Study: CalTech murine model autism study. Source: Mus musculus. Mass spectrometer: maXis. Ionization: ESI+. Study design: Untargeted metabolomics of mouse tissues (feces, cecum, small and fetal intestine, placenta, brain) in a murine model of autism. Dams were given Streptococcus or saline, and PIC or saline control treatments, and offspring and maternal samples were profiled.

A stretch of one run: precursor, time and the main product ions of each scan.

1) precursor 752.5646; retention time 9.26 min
694.520	22.7
614.564	21.1
612.538	22.3
611.542	52.6
570.526	68.0
484.294	18.2
392.302	34.8
389.304	35.2
364.277	23.5
361.274	100.0
294.319	26.3
184.071	39.7
146.981	28.3
86.097	21.1

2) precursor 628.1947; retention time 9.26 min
445.113	37.9
373.099	27.5
371.101	100.0
359.029	27.2
356.067	30.0
355.071	65.8
303.023	20.5
300.066	23.5
299.063	55.0
297.085	26.6
286.015	19.9
281.054	24.8
223.063	63.0
150.044	22.0

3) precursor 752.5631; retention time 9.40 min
752.558	90.6
750.565	27.3
696.525	12.4
695.516	30.4
694.516	18.8
612.535	12.2
611.532	30.4
571.529	19.6
570.522	26.0
392.293	16.3
362.276	24.3
361.271	100.0
184.075	48.6
146.986	36.7

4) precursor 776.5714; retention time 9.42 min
776.571	71.6
774.555	8.4
721.462	5.3
634.522	6.6
451.675	6.3
392.290	6.5
385.276	18.3
366.149	5.9
274.098	7.2
262.251	7.8
203.182	5.1
185.076	5.7
184.075	100.0
138.058	5.4

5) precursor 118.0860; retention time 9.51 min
118.086	100.0
104.938	6.8

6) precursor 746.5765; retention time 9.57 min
744.617	4.3
744.566	21.0
705.594	5.3
605.547	8.0
604.539	10.7
603.533	32.5
544.330	4.6
539.514	4.4
269.812	4.2
258.158	4.2
206.209	4.0
184.073	100.0
179.098	4.9
125.003	7.3

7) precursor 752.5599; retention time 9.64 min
752.551	91.3
750.555	32.7
694.518	82.0
612.558	44.7
611.546	29.0
570.519	47.9
486.000	18.4
484.307	29.0
392.297	53.0
362.277	41.0
361.273	100.0
203.179	17.5
184.075	74.2
119.085	22.1

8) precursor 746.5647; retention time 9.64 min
746.563	37.8
744.558	14.6
604.533	13.9
603.527	20.7
392.283	4.6
341.297	4.2
185.076	5.8
184.072	100.0
145.102	4.4
125.002	15.2

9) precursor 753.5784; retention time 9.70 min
753.589	100.0
750.542	59.6
694.510	36.6
611.580	28.1
570.525	37.5
484.290	24.7
392.295	50.2
362.276	26.0
361.273	56.6
307.307	48.5
264.272	15.7
184.072	58.7
146.981	26.8
119.085	16.2

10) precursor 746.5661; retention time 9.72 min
746.576	47.1
744.545	20.5
605.552	6.6
604.540	10.8
603.536	28.3
392.308	4.2
361.275	6.3
184.074	100.0
184.031	5.4
176.041	4.3
164.004	4.1
137.136	6.0
119.085	4.5
83.089	11.7

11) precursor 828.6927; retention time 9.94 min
811.689	12.0
810.677	13.9
649.638	5.3
648.621	7.3
264.268	30.6
252.270	9.1
184.073	100.0
124.998	4.4

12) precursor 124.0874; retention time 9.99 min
124.087	100.0
115.966	21.8

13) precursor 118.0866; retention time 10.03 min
118.123	8.8
118.088	100.0
117.960	5.0
117.074	16.8

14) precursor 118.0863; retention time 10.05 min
118.087	100.0
117.960	17.9

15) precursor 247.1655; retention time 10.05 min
206.139	9.6
154.076	10.7
148.086	36.3
124.088	100.0
124.049	5.6
83.061	10.7
80.949	8.9

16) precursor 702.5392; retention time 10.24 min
702.547	64.9
699.949	15.6
699.462	14.7
698.944	34.6
562.524	13.9
561.519	16.4
390.281	26.5
364.256	36.2
340.298	30.3
339.292	100.0
313.274	30.8
311.256	17.2
279.269	17.2
184.073	27.9

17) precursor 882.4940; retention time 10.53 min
882.495	100.0
880.516	21.5
793.495	9.3
756.549	8.8
697.512	12.8
696.503	33.7
695.504	55.5
385.285	9.0
320.997	7.6
306.983	13.0
305.978	73.6
285.000	12.7
283.993	7.4
131.083	7.3

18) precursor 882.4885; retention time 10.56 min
882.493	91.7
880.509	26.0
879.582	5.3
760.593	7.2
756.547	7.0
697.509	10.1
696.509	25.6
695.502	44.2
627.535	5.2
306.985	16.3
305.981	100.0
286.009	6.0
211.150	5.1
184.073	10.1

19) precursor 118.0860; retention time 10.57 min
118.395	5.3
118.087	100.0
117.961	36.5
116.973	19.9

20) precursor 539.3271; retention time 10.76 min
539.327	100.0
537.337	50.0
499.274	19.2
498.294	21.8
497.279	47.4
441.211	18.4
311.285	13.2
309.116	20.5
263.155	11.1
256.254	11.5
239.235	14.5
197.084	15.0
184.891	23.1
98.101	11.1

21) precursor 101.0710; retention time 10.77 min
101.071	100.0
98.010	3.1

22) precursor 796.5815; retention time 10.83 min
796.581	69.6
794.543	28.8
794.496	18.0
793.503	24.9
739.485	11.1
657.570	12.2
656.582	45.2
655.565	100.0
653.547	10.6
478.333	12.0
358.310	11.1
184.073	25.3
146.983	12.7
85.098	10.6

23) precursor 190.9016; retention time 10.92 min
173.133	44.9
150.116	87.8
133.076	40.8
125.067	100.0
121.101	32.7
117.960	26.5

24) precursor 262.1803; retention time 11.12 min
262.178	100.0
257.896	5.9
255.916	12.3
233.895	6.7
205.121	10.4
200.866	10.0
189.085	8.6
179.105	24.2
135.002	6.3
99.048	10.8

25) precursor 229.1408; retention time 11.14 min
229.142	100.0
209.107	8.2
186.981	9.2
169.043	7.2
148.086	9.2
145.957	7.2
145.079	8.9
135.966	8.9
125.074	10.6
119.978	7.9
87.043	9.6

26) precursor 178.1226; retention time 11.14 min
178.121	100.0
145.039	10.6
135.927	7.9
134.060	6.6
119.048	14.8
109.074	6.0
91.056	5.7

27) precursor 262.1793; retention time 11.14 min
262.181	100.0
260.165	11.4
255.889	16.8
220.873	15.1
217.157	11.4
209.112	9.7
194.011	19.5
170.994	6.5
165.168	13.5
164.108	11.4
152.984	11.4
149.062	23.3
140.988	7.0
134.992	11.9

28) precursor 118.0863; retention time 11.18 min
118.122	11.1
118.086	100.0
117.980	5.2
117.961	5.9
116.971	8.2

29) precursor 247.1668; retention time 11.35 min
247.170	62.5
206.141	17.8
204.147	6.5
185.116	5.2
180.140	7.4
161.077	12.6
148.088	5.8
125.846	6.5
124.088	100.0

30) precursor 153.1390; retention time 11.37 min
153.139	100.0
111.092	7.1
